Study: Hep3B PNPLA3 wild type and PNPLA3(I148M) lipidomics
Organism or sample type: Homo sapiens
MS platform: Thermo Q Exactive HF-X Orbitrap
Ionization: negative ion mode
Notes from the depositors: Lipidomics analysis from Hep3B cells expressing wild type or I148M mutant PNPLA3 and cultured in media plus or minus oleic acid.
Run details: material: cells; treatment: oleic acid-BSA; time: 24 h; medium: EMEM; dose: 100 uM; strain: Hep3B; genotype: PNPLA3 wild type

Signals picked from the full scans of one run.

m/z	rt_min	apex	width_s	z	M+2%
1131.640	17.34	1.3e5	18	1	-
944.661	17.34	6.7e4	13	1	-
1125.849	17.34	6.1e4	5	1	-
1041.660	17.34	5.7e4	11	-	-
1261.595	17.34	4.5e4	13	-	-
788.617	17.34	4.4e4	9	-	-
214.923	17.34	4.1e4	18	-	-
990.654	17.36	9.6e4	13	-	-
1199.629	17.36	8.0e4	19	1	-
1742.367	17.36	5.6e4	8	1	-
1079.629	17.36	5.4e4	13	-	-
860.155	17.36	5.2e4	14	-	-
852.394	17.36	5.0e4	12	-	-
867.083	17.36	4.8e4	13	-	-
513.451	17.36	4.2e4	31	-	-
1008.898	17.36	4.1e4	13	-	-
991.902	17.37	1.9e5	6	1	35
780.634	17.37	1.8e5	6	1	-
802.624	17.37	1.0e5	7	-	-
1674.381	17.37	6.6e4	11	1	73
860.791	17.37	5.9e4	14	-	-
1208.825	17.38	3.1e5	5	1	25
712.646	17.38	1.6e5	6	1	-
896.676	17.38	1.3e5	21	1	23
859.769	17.38	1.0e5	13	-	-
973.671	17.38	9.1e4	12	-	-
876.683	17.38	8.2e4	12	-	-
917.650	17.38	6.4e4	17	-	-
1011.640	17.38	6.1e4	18	1	-
945.728	17.38	5.8e4	15	-	-
1193.610	17.38	5.5e4	13	-	-
664.625	17.40	3.2e5	6	1	13
1063.654	17.40	2.2e5	17	1	27
732.613	17.40	1.8e5	5	1	-
989.650	17.40	1.4e5	18	-	-
1057.637	17.40	1.0e5	12	1	-
943.653	17.40	8.8e4	17	-	-
911.706	17.40	6.2e4	15	1	-
986.757	17.40	4.3e4	4	-	-
828.643	17.40	4.1e4	6	-	-
850.669	17.41	4.8e4	14	-	-
757.647	17.41	4.4e4	17	-	-
985.636	17.41	4.2e4	18	-	-
634.614	17.43	3.0e5	7	1	-
697.610	17.43	2.4e5	6	1	21
1125.623	17.43	7.5e4	14	1	-
794.597	17.43	6.7e4	7	-	-
795.595	17.43	6.1e4	6	1	-
974.674	17.43	5.4e4	15	-	-
1267.615	17.43	4.5e4	22	-	-
913.664	17.43	4.2e4	16	-	-
826.633	17.44	1.4e5	8	1	-
778.617	17.44	1.0e5	4	1	-
668.621	17.46	1.5e5	5	-	-
710.627	17.46	1.3e5	4	1	-
1310.121	17.49	3.9e5	6	1	43
1378.108	17.49	1.3e5	7	1	49
249.034	17.49	4.1e4	14	-	-
727.647	17.50	6.1e4	46	-	-
662.610	17.50	6.0e4	4	-	-
888.722	17.50	5.0e4	17	-	-
1290.154	17.52	7.3e4	5	1	49
764.604	17.53	5.1e4	5	1	-
694.635	17.55	9.3e4	4	1	-
862.654	17.55	5.3e4	24	1	-
214.437	17.55	4.2e4	9	-	-
870.704	17.56	1.2e5	9	-	-
706.636	17.62	3.2e5	6	1	12
774.623	17.62	2.7e5	6	1	12
867.668	17.62	8.4e4	28	-	-
696.607	17.64	4.5e4	4	-	-
852.649	17.65	1.6e5	6	1	-
763.603	17.65	7.2e4	26	-	-
866.665	17.67	1.3e5	31	-	-
814.635	17.67	1.0e5	7	1	24
758.608	17.67	8.4e4	6	1	-
748.616	17.67	4.5e4	14	-	-
710.622	17.68	2.8e5	5	1	35
737.642	17.68	1.8e5	5	1	-
784.623	17.68	1.4e5	7	1	-
674.646	17.68	9.6e4	5	-	-
834.629	17.68	9.4e4	5	1	-
1085.779	17.70	6.0e4	8	1	-
747.615	17.71	1.6e5	14	-	-
1006.785	17.71	4.4e4	7	-	-
652.625	17.73	4.0e5	6	1	13
762.628	17.73	3.5e5	5	1	12
720.614	17.73	3.0e5	6	1	13
642.596	17.73	5.6e4	4	-	-
203.941	17.73	4.4e4	69	-	-
864.650	17.74	4.0e4	6	1	-
750.624	17.76	1.4e5	5	1	-
682.637	17.76	1.3e5	7	1	-
985.748	17.78	6.0e4	12	1	-
1079.752	17.79	4.8e4	7	-	-
1105.768	17.84	8.9e4	8	1	-
786.638	17.84	8.6e4	6	1	-
778.638	17.84	5.4e4	22	-	-
854.664	17.87	1.9e5	6	1	27
234.929	17.87	9.3e4	78	-	-
498.153	17.87	5.8e4	13	-	-
302.828	17.87	4.3e4	6	-	-
523.509	17.89	2.0e5	142	-	-
780.672	17.89	1.4e5	6	1	-
214.439	17.89	1.3e5	7	-	-
668.613	17.89	7.0e4	4	-	-
514.893	17.89	7.0e4	41	-	-
689.330	17.89	5.3e4	6	-	-
595.567	17.89	5.3e4	30	-	-
556.880	17.89	4.3e4	8	-	-
204.940	17.90	1.2e5	101	-	-
1344.273	17.90	1.1e5	4	-	-
1334.242	17.90	9.2e4	4	1	-
748.634	17.90	7.5e4	4	-	-
567.536	17.90	6.2e4	88	-	-
315.254	17.90	4.3e4	11	-	-
248.886	17.90	4.1e4	41	-	-
302.831	17.90	4.0e4	8	-	-
874.711	17.91	2.0e5	20	1	-
1393.915	17.91	6.8e4	13	-	-
730.555	17.91	5.9e4	5	-	-
582.881	17.91	5.1e4	24	-	-
700.003	17.91	4.7e4	4	-	-
314.112	17.91	4.4e4	57	-	-
884.720	17.93	2.8e5	5	1	-
952.707	17.93	4.9e4	5	-	-
604.870	17.93	4.1e4	4	-	-
206.942	17.95	5.6e4	37	-	-
721.586	17.95	4.1e4	40	-	-
873.707	17.96	3.3e5	23	-	-
524.513	17.96	9.3e4	108	-	-
1394.920	17.96	5.8e4	6	-	-
682.637	17.96	5.5e4	5	1	-
719.586	18.01	9.6e4	104	-	-
843.593	18.02	1.1e5	90	1	-
802.633	18.05	8.1e4	6	1	-
896.635	18.07	7.8e4	7	1	-
249.032	18.07	4.5e4	41	-	-
242.994	18.08	4.5e4	41	-	-
720.652	18.10	1.7e5	5	1	-
788.639	18.10	1.5e5	5	1	-
988.775	18.10	4.5e4	6	-	-
708.652	18.12	2.2e5	5	-	-
776.639	18.12	1.6e5	6	-	-
1039.902	18.12	5.7e4	6	1	-
1343.901	18.13	1.3e5	10	1	34
762.601	18.17	1.8e5	82	-	-
666.641	18.17	1.3e5	5	1	-
734.629	18.17	8.0e4	5	-	-
696.652	18.19	2.2e5	6	1	10
764.640	18.19	1.7e5	6	1	-
1391.899	18.21	7.3e4	9	1	-
684.456	18.21	5.1e4	7	2	-
1419.929	18.22	1.0e5	15	1	-
230.931	18.24	7.0e4	111	-	-
735.582	18.25	2.1e5	153	-	-
1417.915	18.30	1.3e5	10	1	-
1485.902	18.30	4.9e4	7	1	-
1553.889	18.30	4.1e4	8	1	-
776.639	18.33	3.5e5	6	1	21
697.464	18.33	7.5e4	12	2	-
698.623	18.33	6.8e4	6	1	54
619.479	18.33	4.1e4	6	-	-
1445.945	18.35	1.4e5	15	1	-
696.651	18.38	1.9e5	6	1	-
764.640	18.38	7.9e4	5	-	-
942.717	18.38	7.8e4	22	1	-
249.035	18.39	4.7e4	20	-	-
1472.966	18.41	8.4e4	17	-	-
1443.930	18.42	1.6e5	10	1	-
710.471	18.42	8.9e4	6	2	-
706.673	18.42	8.0e4	5	1	-
1511.918	18.42	5.3e4	10	1	39
840.621	18.42	4.4e4	73	-	-
1065.811	18.44	8.2e4	6	1	29
248.889	18.44	4.8e4	27	-	-
1039.795	18.47	2.7e5	7	1	25
1383.933	18.47	9.9e4	10	1	41
248.948	18.47	5.2e4	36	-	-
248.885	18.49	5.1e4	11	-	-
214.437	18.49	5.1e4	26	-	-
887.723	18.50	2.5e5	23	1	24
537.525	18.50	2.3e5	130	-	-
820.741	18.50	9.5e4	5	1	-
1013.780	18.50	7.1e4	10	1	-
818.725	18.50	4.7e4	7	-	-
747.616	18.52	1.8e5	137	1	-
1450.973	18.52	8.7e4	10	1	-
249.032	18.52	6.4e4	17	-	-
736.585	18.53	1.2e5	131	-	-
1469.945	18.53	1.0e5	9	1	94
742.632	18.55	5.4e4	113	-	-
1409.949	18.56	1.6e5	8	1	34
874.692	18.56	4.7e4	23	-	-
848.675	18.59	7.9e4	21	-	-
1345.916	18.59	6.7e4	13	1	-
748.646	18.61	2.4e5	4	1	13
737.580	18.61	9.5e4	105	-	-
916.702	18.62	1.1e5	28	-	-
1393.914	18.64	8.0e4	11	1	-
